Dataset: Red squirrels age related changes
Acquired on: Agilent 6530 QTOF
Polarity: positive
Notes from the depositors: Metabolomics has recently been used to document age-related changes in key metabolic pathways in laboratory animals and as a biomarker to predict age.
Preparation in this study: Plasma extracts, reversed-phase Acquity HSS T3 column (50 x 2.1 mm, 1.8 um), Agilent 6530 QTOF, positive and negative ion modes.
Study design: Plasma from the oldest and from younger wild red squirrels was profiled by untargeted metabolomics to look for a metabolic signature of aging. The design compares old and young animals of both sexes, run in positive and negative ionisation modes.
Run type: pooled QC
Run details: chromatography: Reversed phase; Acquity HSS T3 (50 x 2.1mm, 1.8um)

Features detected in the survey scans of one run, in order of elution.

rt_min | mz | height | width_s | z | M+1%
4.94 | 239.148 | 5.2e3 | 6 | 1 | 14
4.94 | 279.991 | 2.7e3 | 5 | - | -
4.96 | 261.041 | 5.5e3 | 5 | - | -
4.96 | 130.159 | 4.0e3 | 5 | 1 | 15
4.96 | 210.044 | 3.3e3 | 11 | - | -
4.97 | 213.073 | 3.0e3 | 4 | - | -
4.98 | 213.076 | 2.9e3 | 5 | - | -
5.01 | 138.055 | 7.6e3 | 5 | - | -
5.01 | 183.099 | 4.5e3 | 11 | 1 | 15
5.01 | 608.247 | 2.5e3 | 4 | 1 | 23
5.02 | 402.205 | 3.5e3 | 5 | 1 | 22
5.04 | 227.125 | 2.8e3 | 4 | - | -
5.07 | 190.050 | 3.7e3 | 9 | - | -
5.07 | 174.054 | 2.4e3 | 4 | - | -
5.12 | 84.960 | 1.1e4 | 156 | - | -
5.14 | 275.140 | 8.3e3 | 5 | 1 | 19
5.14 | 159.000 | 2.7e3 | 62 | - | -
5.17 | 110.009 | 3.3e3 | 102 | - | -
5.24 | 143.034 | 2.4e3 | 51 | - | -
5.25 | 259.089 | 3.2e3 | 5 | - | -
5.26 | 192.106 | 2.8e3 | 4 | - | -
5.27 | 167.013 | 2.7e3 | 35 | - | -
5.31 | 316.212 | 1.3e4 | 5 | 1 | 23
5.41 | 167.022 | 2.7e3 | 11 | - | -
5.42 | 923.012 | 3.5e3 | 1138 | - | -
5.47 | 93.055 | 8.0e3 | 6 | 1 | 8
5.47 | 138.063 | 1.2e4 | 6 | - | -
5.48 | 206.058 | 7.4e3 | 6 | - | -
5.49 | 120.053 | 1.1e4 | 6 | - | -
5.55 | 211.101 | 2.5e3 | 6 | - | -
5.61 | 110.016 | 2.9e3 | 13 | - | -
5.62 | 159.008 | 2.6e3 | 15 | - | -
5.66 | 155.070 | 7.8e3 | 5 | - | -
5.66 | 115.078 | 6.0e3 | 5 | - | -
5.66 | 61.010 | 3.6e3 | 5 | - | -
5.66 | 608.246 | 2.7e3 | 4 | 1 | 45
5.67 | 69.073 | 2.7e3 | 5 | - | -
5.67 | 217.043 | 2.5e3 | 2 | - | -
5.67 | 159.002 | 2.3e3 | 18 | - | -
5.67 | 126.980 | 4.0e3 | 12 | - | -
5.67 | 455.154 | 2.9e3 | 6 | - | -
5.75 | 137.034 | 3.2e3 | 6 | - | -
5.77 | 116.519 | 4.4e3 | 5 | - | -
5.77 | 323.076 | 4.8e3 | 8 | 1 | 15
5.77 | 232.035 | 2.5e3 | 6 | 1 | 13
5.81 | 118.087 | 3.5e3 | 562 | - | -
5.84 | 252.088 | 6.5e3 | 5 | - | -
5.84 | 274.071 | 3.5e3 | 6 | - | -
5.85 | 134.043 | 2.5e3 | 7 | - | -
5.85 | 360.202 | 2.4e3 | 5 | - | -
5.87 | 125.060 | 3.6e3 | 5 | - | -
5.87 | 134.040 | 2.9e3 | 91 | - | -
5.88 | 143.069 | 4.4e3 | 5 | - | -
6.07 | 257.101 | 3.8e3 | 4 | - | -
6.08 | 194.116 | 2.5e3 | 8 | - | -
6.12 | 305.158 | 1.4e4 | 4 | 1 | 15
6.13 | 283.176 | 5.1e3 | 5 | - | -
6.16 | 279.092 | 4.6e3 | 5 | 1 | 18
6.18 | 194.117 | 2.6e3 | 40 | - | -
6.23 | 143.960 | 2.4e3 | 39 | - | -
6.38 | 260.187 | 4.4e3 | 4 | 1 | 18
6.43 | 137.061 | 2.4e3 | 5 | - | -
6.43 | 203.140 | 3.9e3 | 5 | 1 | 12
6.45 | 233.093 | 9.9e3 | 5 | 1 | 17
6.46 | 255.076 | 3.8e3 | 6 | 1 | 18
6.49 | 114.128 | 1.2e4 | 5 | 1 | 11
6.49 | 380.171 | 2.7e3 | 4 | - | -
6.50 | 385.127 | 3.8e3 | 5 | 1 | 23
6.52 | 171.099 | 4.7e3 | 7 | - | -
6.54 | 209.080 | 4.2e3 | 4 | - | -
6.55 | 209.082 | 3.9e3 | 4 | - | -
6.58 | 388.220 | 3.0e3 | 4 | 2 | 38
6.58 | 167.068 | 2.6e3 | 6 | - | -
6.60 | 233.093 | 6.7e3 | 5 | - | -
6.61 | 273.085 | 5.3e3 | 5 | - | -
6.66 | 149.060 | 4.0e3 | 6 | - | -
6.67 | 107.049 | 9.8e3 | 5 | - | -
6.67 | 189.053 | 8.6e3 | 5 | - | -
6.67 | 131.050 | 3.0e3 | 5 | - | -
6.70 | 184.996 | 2.3e3 | 17 | - | -
6.74 | 369.131 | 4.6e3 | 5 | 1 | 24
6.74 | 329.139 | 3.6e3 | 6 | 1 | 30
6.74 | 364.175 | 3.3e3 | 6 | 1 | 22
6.78 | 139.112 | 8.2e3 | 5 | 1 | 13
6.82 | 446.230 | 6.5e3 | 4 | 1 | 29
6.83 | 300.200 | 2.8e3 | 7 | 2 | 37
6.86 | 184.996 | 2.3e3 | 3 | - | -
6.89 | 183.062 | 6.7e3 | 7 | 1 | 11
6.89 | 143.069 | 2.6e3 | 5 | - | -
6.90 | 183.064 | 7.0e3 | 5 | 1 | 11
6.91 | 225.077 | 2.4e3 | 3 | - | -
6.97 | 255.128 | 3.4e3 | 6 | 1 | 27
6.98 | 196.095 | 5.5e3 | 5 | - | -
6.98 | 174.112 | 4.0e3 | 5 | - | -
6.99 | 128.107 | 2.9e3 | 5 | - | -
7.02 | 194.084 | 1.2e4 | 6 | - | -
7.02 | 162.055 | 2.5e3 | 4 | - | -
7.03 | 238.100 | 9.9e3 | 5 | - | -
7.03 | 240.098 | 3.4e3 | 5 | 1 | 20
7.15 | 349.184 | 1.4e4 | 4 | 1 | 16
7.15 | 327.202 | 4.9e3 | 4 | 1 | 20
7.15 | 344.228 | 4.5e3 | 4 | 1 | 20
7.17 | 116.030 | 3.6e3 | 195 | - | -
7.18 | 297.139 | 3.7e3 | 4 | 1 | 26
7.18 | 158.004 | 4.6e3 | 196 | - | -
7.22 | 184.993 | 2.6e3 | 4 | - | -
7.33 | 128.107 | 8.7e3 | 5 | - | -
7.34 | 156.102 | 6.0e3 | 6 | - | -
7.34 | 132.102 | 5.1e3 | 6 | - | -
7.34 | 86.097 | 2.6e3 | 6 | - | -
7.35 | 156.101 | 6.0e3 | 6 | - | -
7.43 | 215.126 | 5.4e3 | 5 | 1 | 11
7.46 | 242.176 | 4.8e3 | 4 | - | -
7.55 | 283.133 | 1.1e4 | 5 | 1 | 21
7.55 | 311.129 | 3.6e3 | 5 | 1 | 26
7.55 | 182.566 | 3.0e3 | 3 | - | -
7.56 | 206.082 | 7.7e3 | 5 | - | -
7.56 | 329.140 | 7.0e3 | 5 | - | -
7.56 | 228.064 | 4.7e3 | 5 | - | -
7.58 | 215.125 | 2.6e3 | 9 | - | -
7.61 | 186.113 | 2.3e3 | 5 | - | -
7.63 | 181.084 | 2.8e3 | 7 | - | -
7.65 | 249.110 | 2.4e3 | 6 | - | -
7.67 | 183.101 | 4.0e3 | 5 | - | -
7.68 | 241.106 | 5.9e3 | 5 | 1 | 11
7.68 | 167.069 | 3.4e3 | 6 | - | -
7.68 | 201.112 | 2.6e3 | 6 | - | -
7.74 | 377.146 | 6.0e3 | 4 | 1 | 26
7.75 | 180.102 | 2.3e3 | 7 | - | -
7.79 | 181.086 | 2.4e3 | 6 | - | -
7.80 | 147.057 | 8.7e3 | 5 | 1 | 12
7.81 | 146.062 | 2.5e3 | 5 | - | -
7.87 | 170.117 | 3.0e3 | 4 | - | -
7.88 | 230.079 | 1.4e4 | 6 | - | -
7.88 | 210.111 | 4.2e3 | 5 | - | -
7.88 | 162.092 | 3.3e3 | 5 | - | -
7.88 | 166.086 | 4.0e3 | 5 | - | -
7.89 | 239.089 | 1.2e4 | 5 | 1 | 10
7.89 | 199.097 | 4.7e3 | 5 | 1 | 18
7.90 | 187.097 | 5.1e3 | 5 | - | -
7.91 | 174.113 | 2.5e3 | 5 | - | -
8.00 | 314.123 | 2.9e3 | 6 | 1 | 25
8.01 | 319.078 | 8.0e3 | 5 | 1 | 20
8.01 | 126.977 | 4.7e3 | 147 | - | -
8.03 | 517.765 | 7.1e3 | 4 | 2 | 64
8.05 | 371.228 | 4.5e3 | 4 | 1 | 20
8.06 | 393.210 | 1.4e4 | 4 | 1 | 20
8.06 | 388.253 | 5.8e3 | 4 | 1 | 23
8.08 | 205.094 | 2.3e3 | 5 | - | -
8.09 | 96.962 | 2.4e3 | 105 | - | -
8.11 | 269.091 | 1.2e4 | 5 | 1 | 16
8.12 | 143.960 | 2.8e3 | 138 | - | -
8.12 | 143.033 | 2.8e3 | 38 | - | -
8.13 | 194.118 | 2.8e3 | 160 | - | -
8.14 | 195.112 | 2.6e3 | 4 | - | -
8.15 | 195.114 | 2.9e3 | 4 | - | -
8.29 | 253.100 | 2.3e3 | 5 | - | -
8.33 | 283.118 | 2.9e3 | 4 | - | -
8.33 | 261.133 | 2.5e3 | 5 | - | -
8.35 | 185.115 | 4.3e3 | 6 | - | -
8.35 | 184.995 | 2.7e3 | 19 | - | -
8.37 | 344.207 | 4.0e3 | 4 | 1 | 26
8.45 | 175.097 | 4.7e3 | 5 | - | -
8.45 | 171.101 | 2.4e3 | 5 | - | -
8.45 | 83.086 | 2.4e3 | 6 | - | -
8.48 | 267.156 | 3.7e3 | 4 | 1 | 17
8.49 | 212.032 | 3.6e3 | 5 | - | -
8.52 | 269.173 | 2.5e3 | 4 | 1 | 20
8.54 | 610.798 | 5.4e3 | 4 | 2 | 59
8.58 | 430.244 | 4.8e3 | 5 | 1 | 26
8.59 | 176.071 | 1.0e4 | 4 | - | -
8.60 | 177.071 | 2.4e3 | 4 | - | -
8.61 | 198.054 | 2.7e3 | 5 | - | -
8.64 | 775.228 | 2.3e3 | 7 | 1 | 59
8.64 | 234.079 | 9.6e3 | 7 | - | -
8.64 | 183.068 | 4.9e3 | 7 | 2 | 17
8.64 | 741.243 | 2.8e3 | 5 | 2 | 93
8.65 | 271.081 | 7.0e3 | 3 | - | -
8.65 | 386.636 | 6.5e3 | 5 | 1 | 15
8.65 | 203.079 | 6.1e3 | 8 | 2 | 29
8.65 | 747.211 | 3.9e3 | 5 | 1 | 45
8.65 | 737.256 | 3.9e3 | 5 | 1 | 48
8.65 | 483.122 | 3.3e3 | 7 | 1 | 37
8.66 | 539.194 | 1.4e4 | 5 | 2 | 64
8.66 | 265.123 | 1.4e4 | 5 | 1 | 23
8.66 | 299.165 | 7.5e3 | 5 | 1 | 26
8.66 | 385.106 | 5.4e3 | 4 | 1 | 28
8.66 | 301.145 | 4.9e3 | 5 | 1 | 26
8.66 | 347.150 | 4.5e3 | 5 | - | -
8.66 | 297.148 | 4.2e3 | 5 | 1 | 24
8.66 | 213.566 | 3.7e3 | 8 | - | -
8.66 | 473.115 | 3.0e3 | 7 | 1 | 30
8.67 | 297.151 | 4.4e3 | 6 | 1 | 23
8.67 | 447.075 | 4.1e3 | 7 | 1 | 21
8.67 | 221.133 | 3.0e3 | 6 | 1 | 26
8.67 | 234.581 | 2.9e3 | 7 | - | -
8.69 | 427.090 | 9.2e3 | 7 | 1 | 22
8.69 | 431.103 | 5.6e3 | 8 | 1 | 29
8.69 | 773.231 | 4.9e3 | 6 | 1 | 47
8.69 | 367.129 | 2.6e3 | 6 | - | -
8.69 | 212.087 | 5.2e3 | 8 | - | -
8.72 | 213.109 | 3.6e3 | 7 | - | -
8.72 | 211.096 | 2.7e3 | 4 | - | -
8.73 | 247.154 | 3.4e3 | 4 | - | -
8.74 | 225.112 | 4.0e3 | 5 | 1 | 18
8.75 | 181.085 | 2.3e3 | 12 | - | -
8.76 | 228.064 | 7.4e3 | 6 | - | -
8.76 | 131.050 | 6.9e3 | 5 | 1 | 18
8.76 | 223.094 | 2.6e3 | 6 | - | -
8.77 | 206.082 | 7.6e3 | 5 | - | -
8.80 | 143.959 | 3.3e3 | 47 | - | -
8.81 | 313.108 | 3.9e3 | 4 | 1 | 20
8.81 | 184.995 | 3.0e3 | 26 | - | -
8.81 | 335.091 | 3.0e3 | 5 | 1 | 26
8.86 | 437.237 | 1.4e4 | 4 | 1 | 18
8.86 | 432.281 | 5.6e3 | 4 | 1 | 22
8.86 | 415.254 | 4.5e3 | 3 | 1 | 22
8.89 | 241.105 | 4.3e3 | 9 | - | -
8.90 | 238.109 | 2.9e3 | 5 | - | -
9.01 | 828.081 | 2.4e3 | 5 | 3 | 98
9.05 | 125.096 | 4.3e3 | 5 | - | -
9.05 | 388.230 | 2.4e3 | 4 | 1 | 28
9.06 | 183.100 | 6.5e3 | 6 | - | -
9.06 | 143.106 | 4.7e3 | 6 | 1 | 17
9.07 | 371.147 | 1.2e4 | 4 | 1 | 24
9.07 | 285.149 | 1.0e4 | 5 | 1 | 22
9.07 | 366.192 | 9.8e3 | 4 | - | -
9.07 | 719.303 | 3.1e3 | 3 | 1 | 42
9.08 | 241.156 | 4.5e3 | 5 | 1 | 24
9.08 | 235.088 | 4.5e3 | 5 | - | -
9.09 | 429.113 | 2.7e3 | 6 | 1 | 25
9.17 | 143.034 | 2.4e3 | 31 | - | -
9.17 | 192.066 | 2.4e3 | 5 | - | -
9.24 | 184.995 | 3.1e3 | 14 | - | -
9.32 | 205.080 | 5.6e3 | 6 | 1 | 16
9.33 | 184.996 | 2.8e3 | 3 | - | -
9.40 | 184.993 | 3.0e3 | 4 | - | -
9.43 | 184.997 | 2.7e3 | 5 | - | -
9.44 | 311.082 | 8.5e3 | 5 | 1 | 16
9.44 | 333.063 | 2.3e3 | 4 | - | -
9.54 | 181.084 | 3.2e3 | 9 | - | -
9.54 | 184.995 | 3.1e3 | 9 | - | -
9.57 | 481.262 | 1.1e4 | 4 | 1 | 27
9.57 | 476.307 | 4.8e3 | 4 | 1 | 24
9.57 | 459.280 | 4.4e3 | 4 | 1 | 18
9.61 | 237.111 | 2.5e3 | 7 | - | -
9.67 | 209.081 | 4.3e3 | 4 | - | -
9.68 | 795.873 | 3.8e3 | 5 | 2 | 97
9.69 | 174.149 | 3.3e3 | 5 | 1 | 13
9.72 | 504.561 | 2.7e3 | 5 | 3 | 73
9.73 | 745.349 | 1.4e4 | 4 | 2 | 81
9.76 | 232.097 | 5.0e3 | 6 | 1 | 17
9.77 | 254.079 | 3.4e3 | 5 | - | -
9.79 | 203.067 | 5.9e3 | 5 | - | -
9.80 | 134.040 | 2.7e3 | 350 | - | -
9.81 | 269.145 | 2.5e3 | 6 | - | -
9.86 | 241.105 | 2.7e3 | 4 | - | -
9.91 | 184.993 | 3.3e3 | 30 | - | -
9.92 | 195.104 | 2.6e3 | 5 | - | -
9.93 | 210.111 | 3.7e3 | 5 | - | -
9.93 | 195.100 | 3.3e3 | 7 | - | -
10.04 | 126.977 | 5.7e3 | 96 | - | -
10.09 | 832.025 | 2.3e3 | 5 | 1 | 24
10.13 | 564.310 | 3.5e3 | 4 | 1 | 38
10.15 | 199.096 | 2.9e3 | 7 | - | -
10.21 | 525.288 | 9.9e3 | 4 | 1 | 22
10.21 | 520.332 | 4.4e3 | 4 | 1 | 27
10.21 | 503.307 | 2.8e3 | 4 | - | -
10.24 | 107.070 | 5.2e3 | 5 | - | -
10.24 | 89.060 | 2.6e3 | 6 | - | -
10.26 | 207.159 | 2.3e3 | 6 | - | -
10.27 | 175.097 | 3.9e3 | 5 | 1 | 13
10.28 | 220.137 | 1.0e4 | 5 | 1 | 15
10.28 | 143.072 | 4.7e3 | 3 | - | -
10.28 | 203.110 | 3.5e3 | 5 | 1 | 18
10.29 | 126.087 | 2.4e3 | 35 | - | -
10.30 | 195.103 | 2.3e3 | 9 | - | -
10.34 | 250.147 | 3.6e3 | 5 | - | -
10.38 | 207.159 | 2.8e3 | 6 | - | -
10.39 | 229.141 | 1.1e4 | 5 | 1 | 13
10.41 | 267.124 | 2.4e3 | 5 | - | -
10.45 | 143.032 | 2.3e3 | 118 | - | -
10.49 | 184.993 | 3.4e3 | 31 | - | -
10.53 | 229.141 | 8.6e3 | 5 | - | -
10.53 | 207.157 | 2.6e3 | 5 | - | -
10.59 | 130.064 | 3.0e3 | 7 | - | -
10.60 | 190.086 | 1.0e4 | 6 | 1 | 15
10.61 | 212.069 | 2.4e3 | 5 | - | -
10.63 | 341.220 | 4.8e3 | 8 | 1 | 23
10.65 | 227.126 | 7.5e3 | 6 | - | -
10.65 | 169.122 | 3.6e3 | 6 | - | -
10.70 | 299.129 | 1.3e4 | 5 | 1 | 22
10.71 | 492.187 | 5.1e3 | 5 | 1 | 28
10.73 | 250.147 | 3.9e3 | 5 | - | -
10.74 | 186.149 | 6.7e3 | 5 | 1 | 17
10.77 | 184.993 | 3.5e3 | 17 | - | -
10.79 | 564.359 | 3.7e3 | 4 | 1 | 26
10.80 | 569.314 | 5.7e3 | 4 | 1 | 30
10.80 | 547.333 | 2.5e3 | 5 | 1 | 30
10.80 | 296.152 | 2.4e3 | 5 | - | -
10.80 | 233.079 | 7.0e3 | 5 | 1 | 18
10.83 | 179.105 | 5.4e3 | 5 | 1 | 12
10.83 | 392.703 | 3.6e3 | 5 | 2 | 36
10.83 | 285.096 | 2.9e3 | 5 | 1 | 20
10.83 | 83.050 | 2.5e3 | 4 | - | -
10.84 | 171.148 | 2.8e3 | 5 | - | -
10.85 | 337.126 | 2.3e3 | 6 | - | -
10.87 | 247.095 | 3.7e3 | 5 | - | -
10.94 | 268.087 | 3.5e3 | 6 | - | -
10.94 | 245.098 | 2.6e3 | 6 | - | -
10.95 | 189.112 | 1.3e4 | 6 | 1 | 12
10.95 | 125.096 | 9.3e3 | 6 | - | -
10.95 | 134.548 | 7.7e3 | 6 | - | -
10.95 | 206.139 | 7.2e3 | 6 | - | -
10.95 | 227.062 | 6.1e3 | 6 | - | -
10.95 | 284.058 | 5.8e3 | 5 | 1 | 22
10.95 | 97.102 | 3.3e3 | 6 | 1 | 14
10.95 | 203.128 | 2.8e3 | 5 | - | -
10.95 | 153.091 | 2.6e3 | 7 | - | -
10.95 | 415.164 | 3.9e3 | 5 | 1 | 23
10.95 | 283.053 | 3.3e3 | 5 | - | -
10.95 | 421.183 | 2.4e3 | 4 | 1 | 20
10.96 | 125.542 | 2.5e3 | 5 | - | -
11.00 | 184.990 | 3.6e3 | 7 | - | -
11.04 | 230.051 | 3.7e3 | 6 | - | -
11.04 | 235.030 | 3.3e3 | 6 | - | -
11.05 | 246.021 | 8.6e3 | 5 | 1 | 18
11.05 | 189.023 | 5.3e3 | 6 | 1 | 15
11.05 | 230.048 | 3.7e3 | 4 | - | -
11.05 | 236.016 | 3.5e3 | 6 | - | -
11.05 | 277.041 | 3.5e3 | 6 | - | -
11.05 | 115.529 | 3.0e3 | 6 | - | -
11.05 | 195.041 | 2.5e3 | 5 | - | -
11.05 | 253.066 | 3.9e3 | 6 | 1 | 20
11.14 | 218.139 | 3.9e3 | 8 | - | -
11.14 | 211.130 | 2.4e3 | 5 | - | -
11.15 | 201.112 | 9.1e3 | 8 | - | -
11.15 | 224.103 | 3.2e3 | 4 | - | -
11.20 | 126.088 | 2.5e3 | 7 | - | -
11.22 | 169.122 | 4.4e3 | 5 | 1 | 14
11.23 | 383.168 | 2.8e3 | 5 | - | -
11.24 | 237.113 | 3.0e3 | 9 | - | -
11.24 | 151.047 | 2.3e3 | 7 | - | -
11.25 | 209.095 | 5.7e3 | 6 | - | -
11.25 | 237.111 | 3.6e3 | 5 | - | -
11.25 | 151.050 | 2.5e3 | 4 | - | -
11.28 | 195.100 | 8.6e3 | 8 | 1 | 13
11.28 | 126.086 | 2.4e3 | 5 | - | -
11.29 | 155.107 | 5.4e3 | 8 | 1 | 19
11.31 | 217.049 | 9.8e3 | 5 | 1 | 11
11.31 | 163.040 | 4.6e3 | 5 | 1 | 15
11.31 | 613.343 | 3.5e3 | 4 | 1 | 26
11.32 | 318.165 | 2.8e3 | 5 | 2 | 29
11.36 | 667.297 | 3.5e3 | 5 | 2 | 68
11.50 | 229.142 | 3.7e3 | 4 | - | -
11.51 | 168.983 | 2.5e3 | 87 | - | -
11.53 | 213.149 | 2.6e3 | 17 | - | -
11.57 | 157.123 | 4.1e3 | 5 | 1 | 21
11.58 | 197.115 | 6.2e3 | 5 | - | -
11.58 | 139.111 | 4.3e3 | 5 | 1 | 10
11.65 | 555.244 | 2.6e3 | 5 | 1 | 30
11.65 | 315.196 | 2.6e3 | 4 | 1 | 26
11.66 | 577.226 | 2.9e3 | 5 | 1 | 34
11.69 | 369.153 | 2.4e3 | 6 | - | -
11.72 | 267.124 | 3.6e3 | 4 | - | -
11.73 | 211.098 | 2.7e3 | 5 | - | -
11.74 | 227.126 | 2.6e3 | 6 | - | -
11.75 | 334.205 | 2.8e3 | 4 | - | -
11.75 | 383.169 | 3.2e3 | 4 | - | -
11.76 | 533.235 | 2.8e3 | 5 | 1 | 36
11.79 | 340.177 | 2.6e3 | 5 | 2 | 40
11.85 | 584.542 | 3.9e3 | 5 | 2 | 35
11.85 | 584.293 | 3.0e3 | 5 | 2 | 81
11.85 | 191.084 | 5.6e3 | 5 | 1 | 13
11.85 | 791.339 | 4.5e3 | 19 | 2 | 86
11.85 | 190.086 | 3.6e3 | 6 | - | -
11.85 | 213.067 | 3.0e3 | 5 | - | -
11.85 | 212.069 | 2.4e3 | 5 | - | -
11.86 | 792.340 | 2.3e3 | 15 | - | -
11.94 | 183.100 | 3.2e3 | 7 | - | -
11.96 | 227.129 | 2.6e3 | 16 | - | -
12.00 | 382.189 | 2.7e3 | 4 | 2 | 49
12.04 | 267.123 | 5.5e3 | 9 | - | -
12.08 | 413.122 | 2.9e3 | 4 | - | -
12.12 | 143.960 | 5.1e3 | 161 | - | -
12.21 | 308.153 | 2.5e3 | 6 | 1 | 27
12.23 | 362.190 | 2.6e3 | 4 | 2 | 44
12.24 | 362.194 | 2.9e3 | 5 | 2 | 40
12.26 | 151.076 | 8.8e3 | 11 | 1 | 13
12.26 | 253.142 | 5.4e3 | 6 | 1 | 20
12.28 | 551.247 | 3.9e3 | 6 | 1 | 28
12.28 | 167.069 | 2.6e3 | 8 | - | -
12.29 | 209.117 | 4.7e3 | 7 | - | -
12.29 | 317.212 | 3.2e3 | 6 | - | -
12.30 | 317.210 | 2.8e3 | 5 | - | -
12.30 | 249.112 | 6.0e3 | 6 | 1 | 14
12.34 | 223.095 | 8.8e3 | 5 | - | -
12.34 | 251.145 | 3.8e3 | 4 | - | -
12.34 | 183.102 | 2.9e3 | 5 | - | -
12.37 | 416.267 | 2.4e3 | 5 | - | -
